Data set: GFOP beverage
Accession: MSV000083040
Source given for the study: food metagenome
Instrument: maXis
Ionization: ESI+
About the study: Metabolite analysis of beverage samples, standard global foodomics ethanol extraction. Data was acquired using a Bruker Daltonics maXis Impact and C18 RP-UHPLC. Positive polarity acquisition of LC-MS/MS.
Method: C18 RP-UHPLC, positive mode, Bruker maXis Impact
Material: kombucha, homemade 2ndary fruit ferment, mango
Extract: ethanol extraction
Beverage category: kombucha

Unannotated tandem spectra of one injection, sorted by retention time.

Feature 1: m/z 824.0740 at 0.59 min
200.2376;0.10
203.0531;1.00
204.0584;0.11
205.0515;0.03
622.0269;0.02
644.0101;0.57
645.0079;0.07
646.0251;0.03

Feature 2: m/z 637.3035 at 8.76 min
147.1146;0.05
239.0497;0.03
337.0236;0.23
338.0282;0.04
393.0844;0.35
394.0901;0.04
469.1132;0.03
525.1811;0.31
526.1771;0.06
581.1678;0.03
581.2418;1.00
582.2474;0.42
583.2476;0.08
637.3048;0.46

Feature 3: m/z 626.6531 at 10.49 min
190.9053;0.05
331.9506;0.03
351.9621;0.04
476.9949;0.06
477.9828;0.05
478.9958;0.05
540.0031;0.04
541.0103;0.13
542.0133;0.06
559.0124;0.04
622.0320;0.05
623.0310;1.00
624.0352;0.69
625.0409;0.09

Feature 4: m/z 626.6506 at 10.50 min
413.9745;0.04
476.9973;0.06
477.9992;0.03
478.9891;0.07
480.0006;0.03
540.0015;0.05
541.0096;0.15
542.0090;0.07
559.0220;0.04
560.0206;0.05
622.0309;0.05
623.0314;1.00
624.0337;0.73
625.0340;0.06

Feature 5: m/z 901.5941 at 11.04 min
99.0797;0.04
190.9018;0.04
475.2801;0.04
533.3182;0.05
591.3769;0.04
649.3986;0.03
901.5953;1.00

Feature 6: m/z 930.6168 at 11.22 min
99.0845;0.03
190.9060;0.03
307.2647;0.03
359.2040;0.04
765.5068;0.04
928.1364;0.03
928.6446;0.03
930.6166;1.00

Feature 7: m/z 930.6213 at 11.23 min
417.2564;0.03
476.2770;0.03
591.3669;0.03
649.4104;0.03
650.4154;0.03
824.5409;0.03
928.1491;0.04
930.6159;1.00

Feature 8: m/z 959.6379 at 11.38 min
87.0438;0.03
229.1403;0.04
417.2388;0.03
533.3298;0.04
591.3818;0.03
708.4609;0.03
957.1488;0.03
957.6552;0.04
959.6405;1.00

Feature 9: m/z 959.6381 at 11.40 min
87.0474;0.04
99.0807;0.04
417.2539;0.02
475.2947;0.03
533.3282;0.02
591.3624;0.03
649.4167;0.03
765.5001;0.04
957.6703;0.05
959.6404;1.00

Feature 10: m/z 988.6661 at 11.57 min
307.2650;0.06
475.3073;0.07
591.3683;0.07
988.6581;1.00

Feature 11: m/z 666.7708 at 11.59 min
417.2465;0.07
481.3044;0.06
510.3286;0.06
651.7599;0.05
666.7687;1.00

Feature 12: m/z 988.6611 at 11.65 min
99.0815;0.06
200.1254;0.05
649.4141;0.05
986.1954;0.05
988.6586;1.00

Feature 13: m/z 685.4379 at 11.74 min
90.9755;0.01
685.4352;1.00

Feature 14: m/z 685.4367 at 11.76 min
685.4361;1.00

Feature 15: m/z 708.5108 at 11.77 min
439.2015;0.14
495.2675;0.83
496.2696;0.28
551.3275;1.00
552.3292;0.26
607.3892;0.98
608.3950;0.39
609.3951;0.10
663.3066;0.05
663.4521;0.90
664.4569;0.43
665.4581;0.12
705.8138;0.06
706.1332;0.08

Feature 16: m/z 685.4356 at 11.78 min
685.4358;1.00

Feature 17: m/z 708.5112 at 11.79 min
132.9880;0.06
439.2019;0.12
495.2662;0.62
496.2701;0.33
551.3297;1.00
552.3303;0.30
553.3401;0.06
607.3925;1.00
608.3904;0.51
609.3909;0.12
663.4556;0.85
664.4572;0.41
665.4567;0.11
686.4506;0.09

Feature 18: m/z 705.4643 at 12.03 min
533.3298;0.07
690.4678;0.12
705.4634;1.00

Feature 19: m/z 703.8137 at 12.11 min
475.2934;0.51
690.1313;0.54
690.4656;1.00
690.7930;0.61

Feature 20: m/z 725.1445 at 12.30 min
216.9232;0.06
226.9542;0.06
539.3575;0.05
685.4334;0.43
686.4433;0.17
709.4727;0.09
725.1455;1.00

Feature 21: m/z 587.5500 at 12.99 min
158.9650;0.03
587.5500;1.00

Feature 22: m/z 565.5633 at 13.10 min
281.2937;0.13
282.2798;0.76
283.2817;0.15
299.3046;0.19
300.3071;0.08
309.3279;0.08
310.2583;0.04
310.3105;1.00
311.3119;0.19
312.3168;0.05
327.3342;0.18
328.3384;0.08
563.3709;0.04
565.5671;0.09
